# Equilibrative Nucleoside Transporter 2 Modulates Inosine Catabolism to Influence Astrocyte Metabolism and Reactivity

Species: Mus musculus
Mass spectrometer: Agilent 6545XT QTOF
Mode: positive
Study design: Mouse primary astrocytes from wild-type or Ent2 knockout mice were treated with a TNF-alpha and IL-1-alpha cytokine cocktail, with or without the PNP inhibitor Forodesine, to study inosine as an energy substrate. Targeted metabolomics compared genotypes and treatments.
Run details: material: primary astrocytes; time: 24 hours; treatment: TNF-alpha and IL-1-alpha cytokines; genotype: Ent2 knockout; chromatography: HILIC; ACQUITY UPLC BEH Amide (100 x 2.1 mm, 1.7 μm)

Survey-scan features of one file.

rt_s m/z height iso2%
444 182.081 3.3e2 -
445 437.097 4.9e2 -
445 153.138 3.4e2 -
445 142.142 2.9e2 -
446 152.070 3.1e2 -
446 427.376 2.6e2 -
447 706.512 5.1e2 -
447 706.368 1.1e3 -
447 823.595 7.0e2 -
447 99.099 3.5e2 -
447 137.097 3.1e2 -
448 706.084 1.1e3 -
448 706.227 1.0e3 -
448 617.950 9.8e2 -
448 705.938 9.4e2 -
448 618.075 9.4e2 -
448 988.110 6.3e2 -
448 823.428 6.0e2 -
448 988.312 5.8e2 -
448 988.514 3.7e2 -
448 987.912 3.6e2 -
448 617.823 7.9e2 -
448 618.199 7.7e2 -
449 195.138 3.0e2 -
449 122.081 1.4e3 -
449 82.914 6.4e2 -
449 112.077 3.8e2 -
450 119.088 3.2e2 -
451 421.328 3.2e2 -
451 165.054 2.8e2 -
452 123.055 3.1e2 -
452 124.086 2.8e2 -
453 125.071 3.0e2 -
454 109.076 5.3e2 -
454 142.142 3.2e2 -
454 251.982 2.8e2 -
454 482.270 1.3e3 -
454 103.086 5.4e2 -
454 99.099 2.4e2 -
455 201.102 1.2e3 -
455 100.076 4.0e2 -
455 115.076 4.0e2 -
455 124.076 3.8e2 -
455 156.961 3.1e2 -
456 425.362 3.6e2 -
456 152.070 3.4e2 -
456 483.274 2.8e2 -
456 626.815 5.6e2 -
456 375.098 3.6e2 -
457 715.213 7.0e2 -
457 715.931 6.9e2 -
457 1013.697 4.9e2 -
457 835.748 4.7e2 -
457 552.507 4.6e2 -
457 715.500 1.3e3 -
457 736.215 1.3e3 -
457 735.927 1.3e3 -
457 721.505 1.2e3 -
457 834.581 1.2e3 -
457 1005.895 9.6e2 -
457 831.418 9.6e2 -
457 712.789 9.2e2 -
457 1014.499 8.0e2 -
457 862.415 8.0e2 -
457 716.076 7.4e2 -
457 858.080 7.3e2 -
457 716.216 7.1e2 -
457 730.795 6.8e2 -
457 736.356 6.7e2 -
457 718.642 5.9e2 -
457 724.359 5.5e2 -
457 1006.095 5.3e2 -
457 1026.292 4.9e2 -
457 1034.291 4.8e2 -
457 735.643 4.6e2 -
457 869.753 4.5e2 -
457 837.914 4.3e2 -
457 1026.694 4.3e2 -
457 747.211 4.2e2 -
457 1026.492 4.0e2 -
457 855.413 4.0e2 -
457 859.911 3.7e2 -
457 235.060 3.0e2 -
457 733.500 3.0e2 -
457 1071.472 2.9e2 -
458 858.247 1.6e3 -
458 1029.894 1.6e3 -
458 841.084 1.6e3 -
458 1001.696 1.5e3 -
458 1000.894 1.5e3 44
458 840.917 1.4e3 -
458 1030.095 1.3e3 -
458 621.946 1.2e3 -
458 1029.693 1.2e3 -
458 1030.294 1.1e3 -
458 834.413 1.1e3 -
458 735.784 1.1e3 -
458 1005.694 1.0e3 -
458 715.357 9.8e2 -
458 1014.299 9.7e2 -
458 1241.124 9.4e2 -
458 724.790 9.1e2 -
458 1014.098 8.9e2 -
458 1247.122 8.8e2 -
458 1009.099 7.9e2 -
458 1013.897 7.5e2 -
458 730.935 7.3e2 -
458 721.645 7.2e2 -
458 835.416 7.2e2 -
458 739.499 7.0e2 -
458 1014.700 6.9e2 -
458 834.918 6.9e2 -
458 1035.092 6.9e2 -
458 1034.694 6.8e2 -
458 1000.694 6.5e2 -
458 739.644 6.5e2 -
458 1034.894 6.4e2 -
458 1005.293 6.3e2 -
458 838.082 6.3e2 -
458 1246.871 6.3e2 -
458 1013.496 5.8e2 -
458 1008.897 5.6e2 -
458 731.081 5.3e2 -
458 718.499 5.1e2 -
458 720.787 5.1e2 -
458 1009.698 4.8e2 -
458 1013.098 4.7e2 -
458 1034.492 4.6e2 -
458 871.409 4.5e2 -
458 875.743 4.5e2 -
458 1043.498 4.5e2 -
458 1018.696 4.4e2 -
458 1022.705 4.4e2 -
458 1022.903 4.3e2 -
458 840.751 4.3e2 -
458 869.584 4.2e2 -
458 627.065 4.1e2 -
458 875.911 4.1e2 -
458 852.257 3.8e2 -
458 857.573 3.7e2 -
458 730.652 3.7e2 -
458 857.471 3.6e2 -
458 872.743 3.5e2 -
458 844.583 3.5e2 -
458 1046.089 3.3e2 -
458 1018.497 3.1e2 -
458 1026.892 3.0e2 -
458 1005.091 2.9e2 -
458 736.071 1.4e3 -
458 624.318 1.3e3 -
458 724.932 1.1e3 -
458 713.649 9.9e2 -
458 1005.494 9.7e2 -
458 724.646 9.0e2 -
458 1030.495 7.7e2 -
458 1009.298 7.4e2 -
458 1029.492 7.1e2 -
458 1013.296 6.9e2 -
458 862.581 6.6e2 -
458 724.503 6.4e2 -
458 715.789 5.8e2 -
458 1247.623 5.4e2 -
458 736.500 5.3e2 -
458 1009.499 5.3e2 -
458 852.426 5.2e2 -
458 871.245 5.1e2 -
458 725.218 5.0e2 -
458 733.356 4.5e2 -
458 1045.489 4.2e2 -
458 1043.699 3.8e2 -
458 859.747 3.7e2 -
458 842.582 3.6e2 -
458 747.352 3.4e2 -
458 880.244 3.2e2 -
458 138.951 2.8e2 -
459 715.645 8.5e2 -
459 834.247 8.2e2 -
459 725.076 6.7e2 -
459 716.502 5.2e2 -
459 626.689 4.9e2 -
459 779.702 4.4e2 -
459 101.060 4.2e2 -
459 1045.689 4.0e2 -
459 258.110 3.4e2 -
459 1047.292 3.1e2 -
459 857.370 3.1e2 -
459 844.416 2.8e2 -
459 623.815 7.5e2 -
460 727.222 4.8e2 -
460 109.064 4.3e2 -
460 952.409 2.9e2 -
460 142.142 2.7e2 -
460 195.137 3.0e2 -
461 153.138 3.9e2 -
461 779.610 3.8e2 -
461 112.076 3.2e2 -
461 182.081 3.1e2 -
462 124.076 3.2e2 -
462 391.283 2.7e2 -
462 779.431 2.3e2 -
